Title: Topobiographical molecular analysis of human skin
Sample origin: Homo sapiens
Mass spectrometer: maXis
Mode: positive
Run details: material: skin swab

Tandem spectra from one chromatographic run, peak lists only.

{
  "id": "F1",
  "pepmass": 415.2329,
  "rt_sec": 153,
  "mz_array": [105.068,130.907,132.973,133.084,134.055,139.069,150.983,175.069,175.097,177.048,177.109,194.115,219.109,221.131,227.106,233.069,239.145,241.100,250.082,251.086,254.170,265.162,271.208,282.137,283.018,283.172,307.080,309.073,328.145,344.135,353.156,353.204,369.114,371.221,384.087,413.668],
  "intensity_array": [7,9,7,100,11,9,7,7,11,8,40,8,8,10,9,7,9,8,9,10,8,8,7,13,9,10,7,7,7,9,8,7,8,16,8,8]
}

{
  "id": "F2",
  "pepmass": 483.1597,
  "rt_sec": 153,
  "mz_array": [122.037,133.051,135.044,137.058,138.060,151.070,161.058,161.097,163.079,165.065,177.053,177.072,184.049,184.077,194.074,207.076,211.070,222.067,223.067,225.088,246.071,265.088,279.096,283.150,285.080,285.112,292.969,297.107,298.115,311.107,315.119,316.123,393.137,451.180,452.174,477.489],
  "intensity_array": [10,12,8,100,14,7,14,8,9,12,8,7,8,7,19,9,7,10,17,12,7,13,8,10,11,28,8,25,11,8,81,27,8,9,8,8]
}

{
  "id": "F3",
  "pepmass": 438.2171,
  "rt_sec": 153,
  "mz_array": [112.043,129.066,141.045,151.034,177.103,213.111,214.926,217.089,239.150,259.094,265.082,268.077,305.049,306.135,310.942,351.143,359.112,363.122,377.130,378.135,393.087,397.215,400.106,405.112,408.131,414.044,418.258,434.137],
  "intensity_array": [23,24,24,21,26,23,24,23,22,21,17,22,24,17,21,18,20,24,100,28,26,21,17,25,22,21,18,21]
}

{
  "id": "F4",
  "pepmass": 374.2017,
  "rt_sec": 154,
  "mz_array": [99.024,101.004,101.040,103.020,117.035,119.016,133.084,145.066,146.067,147.046,148.048,149.043,189.092,190.094,191.073,191.104,192.071,233.119,234.120,235.102,235.123,277.144,278.147,279.129,321.170,322.173,323.169],
  "intensity_array": [5,1,6,9,2,2,1,47,5,24,3,2,26,5,10,2,1,38,6,2,1,8,3,2,100,15,4]
}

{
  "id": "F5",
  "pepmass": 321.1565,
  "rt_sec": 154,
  "mz_array": [99.024,101.003,101.040,103.018,103.035,104.021,116.067,117.037,119.013,121.030,127.073,145.019,145.067,146.067,147.046,155.078,161.117,165.056,165.124,177.111,185.111,189.092,190.094,191.067,191.090,197.062,201.093,209.154,233.119,234.117,250.070,250.104,258.055,269.126,285.134,319.158],
  "intensity_array": [17,17,34,38,7,9,6,18,14,10,6,6,100,31,79,9,6,6,6,7,7,44,14,16,8,6,6,8,7,6,9,6,7,6,6,6]
}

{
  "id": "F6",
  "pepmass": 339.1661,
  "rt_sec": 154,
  "mz_array": [99.023,101.040,103.019,106.036,117.035,124.999,125.026,145.066,146.070,147.047,148.047,149.041,161.097,163.073,165.060,169.064,175.051,189.092,190.091,191.068,202.975,214.018,233.118,234.119,235.096,235.118,235.139,239.058,240.042,249.099,268.129,295.156,311.689,321.168,337.103,339.168],
  "intensity_array": [4,14,21,3,3,4,4,100,6,62,6,6,4,7,6,3,5,47,8,11,3,4,12,5,5,5,5,4,3,4,4,5,4,19,75,4]
}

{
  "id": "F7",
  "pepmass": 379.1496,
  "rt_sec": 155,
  "mz_array": [92.012,122.080,130.062,137.061,145.014,149.098,155.021,155.085,189.976,193.091,231.120,233.068,234.229,238.096,243.164,244.017,252.073,259.037,272.076,287.118,289.129,293.050,297.105,309.090,316.053,317.122,323.180,324.176,325.163,327.119,349.210,359.149,362.233,377.138,377.176,377.229],
  "intensity_array": [17,15,13,15,16,17,15,14,16,14,17,14,18,13,13,14,15,15,15,21,16,14,16,13,14,16,15,17,17,17,14,16,16,14,100,15]
}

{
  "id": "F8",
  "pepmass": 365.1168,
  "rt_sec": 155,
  "mz_array": [94.050,115.056,121.026,121.100,123.045,124.052,148.049,149.020,149.057,150.064,150.985,151.071,165.080,188.058,193.946,194.971,208.105,209.157,234.122,235.002,235.130,236.121,251.077,272.011,282.020,285.124,295.175,297.032,306.071,317.019,321.110,329.046,347.933,350.237,362.187,363.196],
  "intensity_array": [5,4,4,4,5,5,4,4,10,17,4,5,5,5,4,4,4,4,100,4,12,4,4,5,4,5,4,6,4,4,4,4,5,4,5,22]
}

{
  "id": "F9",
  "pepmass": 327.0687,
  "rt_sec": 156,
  "mz_array": [97.989,138.135,139.109,147.042,147.111,154.128,161.056,163.040,164.042,166.060,172.133,173.054,174.975,175.037,176.041,181.086,189.044,195.074,197.088,203.033,209.108,227.073,233.144,268.067,272.080,277.173,282.802,285.277,290.144,301.058,303.283,307.131,309.072,325.095,325.156,325.191],
  "intensity_array": [19,19,21,53,32,20,23,35,30,22,23,22,18,100,36,18,18,19,21,22,23,21,20,23,23,21,25,56,32,19,22,24,20,25,55,51]
}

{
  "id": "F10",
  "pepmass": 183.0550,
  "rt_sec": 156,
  "mz_array": [95.047,97.030,97.047,97.088,97.968,97.988,107.080,111.046,111.970,119.082,121.063,123.043,124.043,125.021,125.057,126.062,127.039,134.051,135.008,137.094,139.964,140.043,141.046,141.956,142.960,147.080,153.053,154.059,155.069,156.072,159.966,160.074,163.033,170.056,171.063,181.050],
  "intensity_array": [31,5,4,4,15,5,4,8,4,4,5,100,10,4,18,4,4,4,4,4,4,29,11,14,4,4,31,25,44,7,7,5,7,25,8,12]
}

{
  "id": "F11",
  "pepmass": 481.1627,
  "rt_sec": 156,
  "mz_array": [99.041,105.031,109.098,122.034,137.058,161.059,165.067,167.067,168.067,182.072,194.069,195.075,205.060,207.042,221.056,222.067,223.064,227.073,250.066,253.083,254.083,265.085,271.095,285.113,297.111,298.113,307.178,309.131,315.120,316.124,317.129,322.105,327.116,337.094,359.163,429.127],
  "intensity_array": [8,8,8,13,100,21,10,9,10,11,17,16,14,10,12,8,8,9,13,8,8,12,12,12,17,11,9,19,83,12,10,12,12,13,9,9]
}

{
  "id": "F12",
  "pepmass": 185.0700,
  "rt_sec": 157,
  "mz_array": [95.048,97.966,107.084,109.061,111.035,111.081,113.058,113.961,117.933,119.085,123.041,123.082,125.057,125.093,127.039,127.109,131.969,135.899,141.956,144.079,149.088,153.052,153.958,154.059,157.082,158.103,159.969,162.004,164.060,165.092,168.101,169.046,169.118,170.055,171.059,183.099],
  "intensity_array": [14,7,7,7,9,7,9,12,8,7,43,8,44,13,19,7,9,9,13,11,15,100,7,42,8,8,12,8,10,11,12,14,7,69,20,15]
}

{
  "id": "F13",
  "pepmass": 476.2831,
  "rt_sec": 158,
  "mz_array": [131.068,133.084,134.085,147.044,177.111,179.069,179.125,191.030,219.120,221.136,225.102,265.161,283.175,297.149,309.188,311.082,319.082,327.201,338.087,347.103,358.078,360.119,371.227,373.132,374.150,374.239,391.111,415.250,416.257,441.248,441.283,442.265,459.278,460.281,461.287,474.231],
  "intensity_array": [4,28,2,2,27,2,2,2,2,14,2,7,2,2,5,2,2,3,2,2,2,2,4,2,3,2,5,6,3,2,3,3,100,32,7,2]
}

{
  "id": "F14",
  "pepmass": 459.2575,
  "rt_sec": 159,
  "mz_array": [98.970,105.031,108.045,112.986,133.084,134.089,150.024,177.110,178.114,205.079,206.145,213.042,221.135,221.795,223.135,265.160,267.151,271.110,277.034,283.171,284.084,286.105,309.186,319.104,327.116,334.049,352.207,357.109,369.145,372.118,397.235,406.089,415.246,421.085,441.292,457.127],
  "intensity_array": [9,9,7,8,100,17,8,62,7,8,8,7,24,8,8,7,9,7,7,11,7,7,18,7,7,8,8,7,8,9,7,9,18,8,8,7]
}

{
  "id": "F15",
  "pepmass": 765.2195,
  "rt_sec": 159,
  "mz_array": [131.050,141.067,149.057,173.060,184.063,205.085,217.094,248.099,249.108,250.088,259.043,265.106,266.108,307.090,321.117,323.140,337.108,350.084,355.105,358.037,401.149,407.123,413.203,416.061,439.149,441.160,480.177,485.275,491.704,516.711,537.783,560.169,596.172,603.139,702.072,763.230],
  "intensity_array": [29,27,27,49,27,27,27,27,35,28,41,100,40,33,25,29,31,25,27,33,37,30,28,30,25,25,27,29,30,28,30,30,27,27,29,28]
}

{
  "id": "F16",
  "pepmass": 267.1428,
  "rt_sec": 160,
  "mz_array": [103.052,115.052,116.060,117.068,128.060,129.067,131.047,131.084,141.069,144.056,145.064,146.066,155.059,157.065,159.077,160.049,161.057,161.092,167.071,171.075,187.071,189.052,189.086,199.073,203.069,204.076,205.083,217.083,219.099,221.113,231.100,237.111,249.110,250.113,251.115,265.140],
  "intensity_array": [2,7,6,3,6,7,4,3,3,4,2,2,3,2,5,3,2,2,2,2,12,3,3,2,2,4,2,2,4,2,4,2,100,16,3,4]
}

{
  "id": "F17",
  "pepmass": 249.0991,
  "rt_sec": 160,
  "mz_array": [115.053,116.059,128.060,129.067,131.047,131.085,141.068,143.051,144.055,145.062,155.061,156.057,157.061,159.078,160.048,160.083,161.057,171.079,172.048,173.058,187.073,188.073,189.056,189.089,190.058,190.098,199.070,203.066,204.076,205.080,216.076,217.080,218.091,219.099,221.116,231.099],
  "intensity_array": [100,24,40,28,16,32,27,13,18,37,22,13,23,37,15,13,21,21,16,13,75,15,20,61,14,16,22,16,55,19,14,16,13,37,26,27]
}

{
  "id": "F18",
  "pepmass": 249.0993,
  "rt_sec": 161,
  "mz_array": [104.058,109.064,115.052,116.059,117.069,126.044,128.060,129.066,131.048,139.052,141.070,142.071,143.045,144.056,145.063,145.098,155.056,157.063,159.044,159.079,161.056,161.097,171.043,171.078,175.075,187.073,188.079,189.089,190.091,201.085,204.075,216.072,219.100,220.103,221.115,231.095],
  "intensity_array": [17,17,100,27,32,17,81,40,30,28,47,29,23,69,25,20,46,23,29,28,38,31,32,24,18,86,19,44,27,26,45,32,23,23,26,42]
}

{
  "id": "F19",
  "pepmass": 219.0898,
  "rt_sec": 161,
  "mz_array": [91.053,92.055,105.039,107.047,114.949,115.053,116.062,117.070,119.048,127.050,128.059,129.070,131.047,132.054,141.068,145.063,152.060,157.061,158.069,159.079,174.068,176.084,177.044,183.101,187.074,187.186,189.088,190.056,191.105,197.010,201.089,201.155,202.091,211.080,212.085,217.105],
  "intensity_array": [12,8,8,13,14,55,12,8,8,14,37,23,55,14,17,26,10,17,13,30,11,11,17,8,13,8,98,100,11,10,63,10,18,52,11,12]
}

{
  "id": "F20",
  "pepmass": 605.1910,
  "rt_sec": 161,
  "mz_array": [110.032,138.058,150.063,151.102,163.074,164.075,178.126,189.049,193.085,202.061,225.088,234.107,238.112,252.127,265.137,267.196,293.111,294.990,297.141,311.117,315.107,318.071,337.104,355.139,365.134,385.101,389.189,405.204,439.106,465.123,522.189,535.185,563.544,588.175,602.204,602.704],
  "intensity_array": [35,27,32,27,38,27,30,34,30,31,31,35,27,27,34,35,45,32,51,34,30,28,30,34,100,30,28,44,31,32,32,31,30,31,66,28]
}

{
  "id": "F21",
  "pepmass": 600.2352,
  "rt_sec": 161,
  "mz_array": [88.019,118.039,145.095,163.069,167.069,178.055,181.084,204.077,205.957,219.095,221.083,221.125,231.097,240.070,249.110,249.190,250.113,251.123,252.127,266.793,267.122,268.123,269.115,281.096,283.143,288.180,289.072,309.160,324.088,365.132,387.175,405.185,413.171,423.194,481.136,598.239],
  "intensity_array": [5,5,5,5,7,5,4,9,5,7,4,9,7,4,100,6,15,10,8,6,44,14,5,5,7,5,5,5,5,5,5,7,5,6,5,6]
}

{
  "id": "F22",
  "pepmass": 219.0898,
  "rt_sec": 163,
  "mz_array": [91.049,101.055,103.053,111.041,115.053,125.039,128.058,129.067,131.048,131.084,132.086,141.071,145.063,157.060,159.076,160.050,160.078,164.055,169.067,173.079,174.064,184.066,186.064,188.074,188.107,189.090,190.063,190.092,191.103,192.065,197.008,198.045,201.088,207.057,215.014,217.102],
  "intensity_array": [9,9,23,14,22,9,14,31,27,23,28,16,19,25,28,11,11,10,11,27,54,10,12,10,11,100,10,20,15,10,11,11,33,11,13,29]
}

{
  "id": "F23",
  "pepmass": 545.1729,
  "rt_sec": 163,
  "mz_array": [105.031,121.069,141.081,149.061,153.054,153.125,165.065,165.945,175.061,177.024,189.106,190.094,221.129,225.108,233.068,239.024,247.076,255.024,258.007,261.110,267.098,280.050,283.156,285.040,322.108,337.105,343.144,354.053,365.145,367.058,367.168,447.667,479.185,507.495,526.289,542.201],
  "intensity_array": [83,66,76,69,100,97,72,69,66,83,86,69,69,72,83,72,66,69,72,100,76,69,86,72,79,97,86,69,79,76,86,83,69,69,69,86]
}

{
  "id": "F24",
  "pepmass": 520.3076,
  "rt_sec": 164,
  "mz_array": [117.082,130.162,131.067,133.082,177.111,178.044,178.115,189.088,219.096,221.136,222.150,223.152,228.904,237.061,265.163,281.135,283.172,309.190,339.053,340.075,344.109,353.217,368.117,371.220,397.245,415.242,442.255,459.273,503.135,503.304,504.307,505.312,507.491,508.778,510.201,517.274],
  "intensity_array": [4,4,6,27,16,4,4,4,14,15,4,7,4,4,13,10,7,7,5,4,4,4,4,5,4,5,4,7,4,100,48,7,6,4,4,4]
}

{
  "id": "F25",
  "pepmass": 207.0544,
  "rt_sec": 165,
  "mz_array": [89.035,91.052,104.024,105.031,107.048,117.030,118.040,119.048,120.051,121.027,129.032,133.028,147.043,148.046,149.020,157.037,158.040,164.043,174.027,175.037,176.041,177.043,179.069,192.039,193.044],
  "intensity_array": [1,2,1,2,1,1,2,15,2,2,2,1,38,5,3,5,1,2,1,100,10,2,4,14,3]
}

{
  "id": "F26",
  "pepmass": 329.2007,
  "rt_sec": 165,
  "mz_array": [92.858,105.031,105.061,107.051,112.087,113.068,120.993,123.079,138.063,149.057,152.062,154.113,155.106,156.074,158.089,199.074,205.113,207.062,211.090,250.192,254.094,271.092,273.104,275.129,275.164,277.136,285.229,289.075,300.083,304.997,309.017,311.119,311.205,312.188,327.137,327.213],
  "intensity_array": [13,12,14,15,19,11,15,17,14,100,15,14,30,12,19,12,13,23,15,14,12,12,16,12,14,14,12,12,12,12,12,15,25,12,19,34]
}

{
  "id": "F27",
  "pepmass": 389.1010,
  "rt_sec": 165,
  "mz_array": [107.081,110.057,118.041,119.048,123.044,129.025,149.020,150.139,159.117,164.042,167.066,174.063,192.035,192.067,193.036,207.061,209.079,219.064,219.097,221.040,242.107,251.046,259.107,279.089,279.182,290.053,311.107,325.102,335.180,336.189,343.118,355.146,359.125,369.205,387.062,387.132],
  "intensity_array": [62,54,62,49,51,62,77,51,67,74,54,54,100,59,59,56,62,56,59,54,54,95,51,62,54,59,62,51,51,54,62,62,74,54,56,54]
}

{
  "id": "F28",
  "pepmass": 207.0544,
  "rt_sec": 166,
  "mz_array": [89.038,99.023,101.037,104.025,105.033,106.041,107.047,108.053,109.031,117.030,118.040,119.047,120.051,121.028,131.050,133.026,133.098,135.043,136.050,146.947,147.043,148.045,149.022,149.094,149.134,150.024,157.036,158.037,160.016,163.036,164.043,175.037,176.040,179.068,192.040,193.044],
  "intensity_array": [5,2,3,5,4,3,19,4,2,4,4,31,3,5,2,3,2,5,2,2,59,8,8,10,2,2,12,7,2,3,4,100,18,16,20,8]
}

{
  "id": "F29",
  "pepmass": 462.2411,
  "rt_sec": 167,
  "mz_array": [99.021,100.023,101.003,101.038,103.020,110.032,134.064,137.058,145.067,147.045,181.048,184.036,189.093,190.093,191.070,192.075,223.093,233.113,235.097,236.095,240.233,246.121,249.093,277.141,279.126,280.123,321.176,333.185,343.110,365.195,367.178,385.089,409.222,410.227,411.221,412.224],
  "intensity_array": [9,5,10,5,19,5,5,5,10,100,11,6,22,5,44,9,5,14,24,10,5,6,5,7,16,9,8,5,6,8,24,5,77,13,7,7]
}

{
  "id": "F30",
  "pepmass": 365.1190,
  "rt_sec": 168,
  "mz_array": [105.029,114.045,119.046,120.050,121.061,127.034,145.097,148.044,149.030,151.040,158.989,160.066,167.067,171.109,181.049,181.081,190.086,193.044,210.121,218.129,221.108,226.067,236.137,238.007,243.098,249.101,252.133,290.086,293.208,301.105,314.103,327.080,331.246,338.023,363.145,363.175],
  "intensity_array": [16,17,33,15,15,16,17,17,15,19,15,15,100,21,15,23,17,16,20,37,18,19,70,17,34,16,17,17,15,31,17,18,16,19,32,16]
}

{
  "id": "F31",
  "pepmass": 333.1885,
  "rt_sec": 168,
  "mz_array": [103.058,105.031,128.059,137.056,149.059,149.094,150.060,151.074,163.074,164.078,179.076,182.072,189.089,190.094,191.085,193.066,195.078,199.073,205.059,209.118,210.065,219.081,221.052,223.075,224.080,227.103,253.084,255.099,255.141,256.102,285.111,287.124,288.129,313.135,314.149,331.117],
  "intensity_array": [7,28,9,29,100,7,12,35,8,8,8,13,24,6,8,8,7,7,7,6,14,7,11,15,10,15,14,13,11,9,11,29,17,9,6,10]
}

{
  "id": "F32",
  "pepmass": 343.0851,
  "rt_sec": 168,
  "mz_array": [97.027,105.031,109.029,110.035,123.042,125.020,127.037,137.022,137.056,138.028,140.045,145.047,153.052,155.069,163.074,164.077,181.048,182.050,183.051,199.057,265.069,283.080,325.091,326.092,341.193],
  "intensity_array": [2,5,2,2,1,1,2,1,1,2,4,1,2,3,25,6,100,9,1,9,1,2,14,2,2]
}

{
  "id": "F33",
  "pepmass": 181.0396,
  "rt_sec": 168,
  "mz_array": [95.010,97.062,97.969,107.047,108.017,110.032,113.963,123.005,123.968,124.049,125.983,135.045,137.023,137.059,138.032,139.989,140.044,141.955,142.024,147.036,148.041,149.055,153.052,153.098,154.058,159.066,162.092,165.089,171.064,172.068,179.064,179.091],
  "intensity_array": [8,16,10,12,30,30,12,44,14,10,10,11,15,10,16,11,11,9,10,17,11,11,100,11,10,13,13,12,33,18,10,11]
}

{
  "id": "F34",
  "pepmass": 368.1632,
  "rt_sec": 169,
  "mz_array": [93.033,93.046,98.105,120.057,121.058,123.081,130.071,136.051,146.040,147.047,148.049,149.056,149.098,150.085,162.067,175.068,176.077,181.045,188.081,197.143,207.063,218.126,223.135,236.137,237.140,238.143,239.091,255.055,268.086,307.153,329.035,357.123,360.139,365.134,366.135,366.198],
  "intensity_array": [2,3,2,5,5,2,2,4,3,3,24,11,2,2,2,2,2,6,5,2,2,26,3,100,11,2,3,3,3,2,3,2,2,13,24,5]
}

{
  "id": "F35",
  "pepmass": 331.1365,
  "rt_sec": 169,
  "mz_array": [92.057,96.048,105.032,105.933,106.036,118.039,125.052,127.142,137.058,141.071,149.058,151.073,152.059,153.069,159.039,163.075,164.032,167.070,169.056,176.118,177.066,177.093,181.050,183.139,189.088,210.066,211.067,227.097,228.098,229.110,253.087,255.099,285.109,287.125,310.213,314.144],
  "intensity_array": [5,6,23,6,7,6,5,6,16,8,100,11,5,15,5,9,6,6,6,6,6,10,13,5,13,12,9,7,7,6,7,22,10,9,5,12]
}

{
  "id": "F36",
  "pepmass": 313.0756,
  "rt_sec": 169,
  "mz_array": [93.031,97.026,99.039,105.031,105.065,108.018,115.049,122.032,133.065,145.047,147.978,149.058,150.061,151.037,152.039,153.038,155.063,165.096,169.048,192.051,198.054,215.086,219.102,234.125,240.082,253.065,261.175,263.158,265.142,270.076,279.133,280.153,295.079,296.084,296.775,297.080],
  "intensity_array": [5,5,4,28,4,8,5,5,6,8,5,100,7,96,21,9,5,5,12,5,5,5,5,6,5,5,5,5,5,6,12,5,15,9,5,6]
}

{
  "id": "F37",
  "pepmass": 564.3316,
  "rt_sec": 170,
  "mz_array": [91.038,133.084,177.108,187.036,217.088,219.118,219.992,221.132,243.936,265.166,267.153,291.154,303.124,307.147,309.069,311.085,337.102,338.117,341.103,359.117,365.134,391.722,397.245,401.195,418.111,434.112,445.155,459.280,486.664,503.300,537.146,547.328,548.332,549.334,557.175,562.222],
  "intensity_array": [5,14,7,5,6,13,5,11,5,12,8,6,5,7,6,5,18,14,5,5,10,5,6,5,6,6,6,6,5,7,5,100,30,11,5,5]
}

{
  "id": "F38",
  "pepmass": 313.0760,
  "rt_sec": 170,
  "mz_array": [105.034,106.040,115.054,121.029,123.045,129.070,141.052,149.058,149.092,151.037,152.040,160.992,177.087,181.121,183.132,191.088,199.138,201.000,207.103,209.004,217.038,225.126,233.073,246.164,254.086,259.049,261.024,277.118,278.067,293.175,294.223,295.078,296.081,311.091,311.143,311.183],
  "intensity_array": [28,6,6,6,11,7,5,100,6,46,6,7,10,7,8,9,7,5,6,6,6,6,6,5,8,7,6,7,6,11,6,14,13,6,5,8]
}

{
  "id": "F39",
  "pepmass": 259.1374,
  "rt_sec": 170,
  "mz_array": [105.031,109.062,125.098,132.998,137.092,138.093,139.106,143.105,144.108,153.123,155.100,163.144,165.126,166.070,169.087,173.102,179.109,183.097,197.117,205.046,207.130,208.134,209.064,209.154,219.073,219.096,221.061,225.150,226.142,231.026,235.993],
  "intensity_array": [41,34,60,43,31,31,28,100,34,29,29,32,28,38,38,34,31,34,29,34,28,29,35,74,40,29,29,46,32,29,26]
}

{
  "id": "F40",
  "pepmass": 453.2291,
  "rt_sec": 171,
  "mz_array": [99.024,100.027,101.004,101.041,103.020,104.023,105.015,117.035,117.091,119.013,121.031,133.086,145.066,146.068,147.045,148.047,149.044,150.045,151.037,159.097,165.055,189.092,191.071,192.072,193.069,233.117,234.116,235.097,236.098,249.110,279.124,279.162,320.157,321.170,382.141,411.194],
  "intensity_array": [5,2,3,6,13,2,2,3,2,4,4,2,27,3,100,13,4,2,2,1,3,20,31,5,2,4,3,8,2,2,4,1,2,2,1,1]
}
